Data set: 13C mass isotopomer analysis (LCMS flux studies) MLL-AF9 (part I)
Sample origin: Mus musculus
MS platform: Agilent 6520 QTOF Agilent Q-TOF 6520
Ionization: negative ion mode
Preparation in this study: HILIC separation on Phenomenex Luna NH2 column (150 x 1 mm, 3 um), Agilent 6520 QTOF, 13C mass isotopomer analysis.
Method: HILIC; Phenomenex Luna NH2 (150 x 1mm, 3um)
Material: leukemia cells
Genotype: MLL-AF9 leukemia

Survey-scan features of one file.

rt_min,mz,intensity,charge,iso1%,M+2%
15.11,161.045,1.1e4,1,10,-
15.11,452.166,8.7e3,1,25,-
15.11,422.154,6.4e3,-,-,-
15.16,147.029,1.2e5,1,6,1
15.16,129.019,4.2e4,-,-,-
15.16,251.003,6.3e3,-,-,-
15.17,112.040,5.4e3,-,-,-
15.22,117.018,1.6e4,1,6,-
15.26,71.014,2.4e4,-,-,-
15.27,133.013,4.2e5,1,4,1
15.27,115.003,1.3e5,1,5,-
15.27,275.020,3.7e4,1,9,4
15.27,613.139,1.4e4,1,25,8
15.27,308.991,1.0e4,1,15,8
15.27,274.025,8.7e3,-,-,-
15.32,236.987,3.7e4,1,11,5
15.32,235.991,8.9e3,-,-,-
15.36,241.143,1.5e4,1,17,-
15.39,129.019,8.6e3,-,-,-
15.39,227.127,7.5e3,1,15,-
15.41,249.035,5.3e3,-,-,-
15.46,606.074,2.3e5,1,19,5
15.46,443.129,7.2e3,-,-,-
15.46,628.057,6.6e3,1,29,-
15.49,122.906,1.9e4,-,-,-
15.52,171.065,1.5e4,-,-,-
15.54,535.037,6.6e3,-,-,-
15.54,127.076,6.3e3,-,-,-
15.56,565.047,1.2e5,1,18,6
15.56,171.005,2.1e4,1,4,6
15.57,326.979,1.1e4,-,-,-
15.57,300.048,5.6e3,1,13,-
15.57,96.968,5.5e3,-,-,-
15.59,356.990,5.0e3,-,-,-
15.61,229.011,2.9e4,1,6,-
15.61,425.079,1.3e4,1,16,12
15.61,382.100,7.4e3,1,22,-
15.62,288.949,2.6e4,1,12,9
15.62,198.954,6.9e3,-,-,-
15.62,287.952,6.0e3,-,-,-
15.64,289.032,2.4e4,1,10,-
15.67,260.024,5.8e3,-,-,-
15.69,259.021,7.3e4,1,8,-
15.74,322.043,3.8e4,-,-,-
15.84,323.028,1.5e5,1,11,4
15.86,670.091,1.1e4,1,24,8
15.86,401.004,8.2e3,1,19,13
15.87,346.055,3.5e5,1,13,2
15.87,693.116,1.5e4,1,30,8
15.87,404.013,1.1e4,1,14,61
15.89,424.032,1.2e4,1,19,11
16.01,519.109,5.0e3,-,-,-
16.06,247.040,1.1e4,-,-,-
16.07,312.907,6.7e3,-,-,-
16.07,259.920,6.6e3,-,-,-
16.09,250.039,8.2e3,-,-,-
16.12,122.906,5.9e3,-,-,-
16.16,604.068,8.3e3,1,24,-
16.17,441.131,1.4e4,-,-,-
16.22,332.915,5.5e3,-,-,-
16.24,257.924,9.0e3,-,-,-
16.26,611.144,3.8e4,1,27,14
16.26,305.067,8.5e3,2,26,-
16.36,217.000,5.3e3,-,-,-
16.37,263.004,5.5e3,1,15,-
16.39,234.913,1.6e4,-,-,-
16.39,312.895,8.5e3,1,18,-
16.39,314.885,7.7e3,1,11,-
16.41,174.946,2.7e4,-,-,-
16.41,236.903,9.0e3,-,-,-
16.41,252.923,7.2e3,-,-,-
16.41,254.913,6.7e3,-,-,-
16.41,296.869,5.9e3,-,-,-
16.46,194.905,6.9e3,-,-,-
16.47,134.893,3.2e4,-,-,-
16.47,136.891,1.2e4,-,-,-
16.49,991.289,8.9e3,-,-,-
16.49,992.087,5.9e3,-,-,-
16.51,991.688,1.3e4,1,7,-
16.51,991.488,1.2e4,1,15,-
16.52,991.889,9.2e3,-,-,-
16.64,229.045,7.6e3,-,-,-
16.66,247.053,1.8e4,1,12,-
16.66,261.071,1.4e4,1,12,-
16.74,362.049,6.2e4,1,14,3
16.74,232.923,6.9e3,-,-,-
16.74,303.082,5.3e3,-,-,-
16.79,271.057,6.7e3,-,-,-
16.81,289.068,1.0e4,1,17,-
16.94,294.993,9.5e4,1,14,7
16.94,293.996,2.2e4,-,-,-
16.94,111.008,1.9e4,1,10,-
16.94,129.018,7.8e3,1,10,-
16.94,411.077,7.7e3,1,22,13
16.96,191.019,2.2e5,1,8,2
16.96,372.970,5.7e3,1,21,-
16.96,173.006,5.7e3,-,-,-
16.99,347.039,5.5e4,1,13,3
17.07,204.032,2.3e4,1,22,-
17.07,126.055,1.1e4,-,-,-
